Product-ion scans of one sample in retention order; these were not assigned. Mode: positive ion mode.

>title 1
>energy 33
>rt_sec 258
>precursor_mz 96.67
m/z | интенсивность
:-: | :-:
68.07 | 5
96.90 | 1000

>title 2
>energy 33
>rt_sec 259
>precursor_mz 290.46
m/z | интенсивность
:-: | :-:
228.27 | 1000
229.34 | 137
272.37 | 118
273.46 | 32

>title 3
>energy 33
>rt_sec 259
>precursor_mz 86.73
m/z | интенсивность
:-: | :-:
68.88 | 12
86.90 | 1000

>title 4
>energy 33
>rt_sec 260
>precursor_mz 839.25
m/z | интенсивность
:-: | :-:
250.14 | 88
341.30 | 114
371.39 | 88
373.36 | 188
627.54 | 135
645.32 | 652
659.44 | 303
660.47 | 99
675.49 | 199
676.62 | 153
677.34 | 690
697.26 | 81
714.28 | 468
715.34 | 268
716.41 | 134
789.40 | 866
805.29 | 142
806.90 | 300
807.62 | 644
819.40 | 240
820.63 | 428
821.33 | 1000

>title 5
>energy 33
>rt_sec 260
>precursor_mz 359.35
m/z | интенсивность
:-: | :-:
313.19 | 1000
314.29 | 153
316.58 | 66
317.36 | 206
318.35 | 37

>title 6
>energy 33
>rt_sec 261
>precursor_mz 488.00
m/z | интенсивность
:-: | :-:
148.94 | 455
166.98 | 51
223.02 | 1000
434.43 | 35
453.36 | 26
469.49 | 25
470.52 | 54

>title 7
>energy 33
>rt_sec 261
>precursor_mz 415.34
m/z | интенсивность
:-: | :-:
187.23 | 20
189.24 | 36
191.15 | 25
199.22 | 46
205.17 | 38
217.17 | 95
235.16 | 1000
253.11 | 142
379.16 | 24
397.30 | 37
398.42 | 22
400.41 | 21

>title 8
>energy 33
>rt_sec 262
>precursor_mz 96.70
m/z | интенсивность
:-: | :-:
95.94 | 1000
96.95 | 690

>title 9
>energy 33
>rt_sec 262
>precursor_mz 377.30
m/z | интенсивность
:-: | :-:
126.92 | 20
229.20 | 125
230.34 | 24
272.56 | 37
273.19 | 451
274.36 | 52
289.09 | 113
291.19 | 143
333.10 | 1000
334.20 | 149
359.32 | 112
360.37 | 29

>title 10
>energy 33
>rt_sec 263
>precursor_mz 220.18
m/z | интенсивность
:-: | :-:
201.23 | 28
202.98 | 1000

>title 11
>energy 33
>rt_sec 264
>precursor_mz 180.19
m/z | интенсивность
:-: | :-:
94.85 | 31
107.01 | 32
121.09 | 30
123.04 | 38
131.93 | 125
133.02 | 795
133.96 | 1000
134.98 | 348
137.05 | 22
139.06 | 28
145.07 | 36
148.02 | 43
151.04 | 31
160.34 | 23
161.19 | 56
162.33 | 147
163.02 | 877
180.04 | 22

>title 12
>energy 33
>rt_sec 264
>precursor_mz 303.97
m/z | интенсивность
:-: | :-:
111.01 | 31
199.06 | 307
257.09 | 22
267.19 | 42
269.21 | 49
271.04 | 28
272.12 | 21
285.16 | 163
286.28 | 269
287.02 | 1000

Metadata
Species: Nicotiana tabacum
Sample: strain: White Burley; material: leaf; method: LC-MS positive ion mode, Thermo LTQ
Project: M-CMV infected Nicotiana tabacum
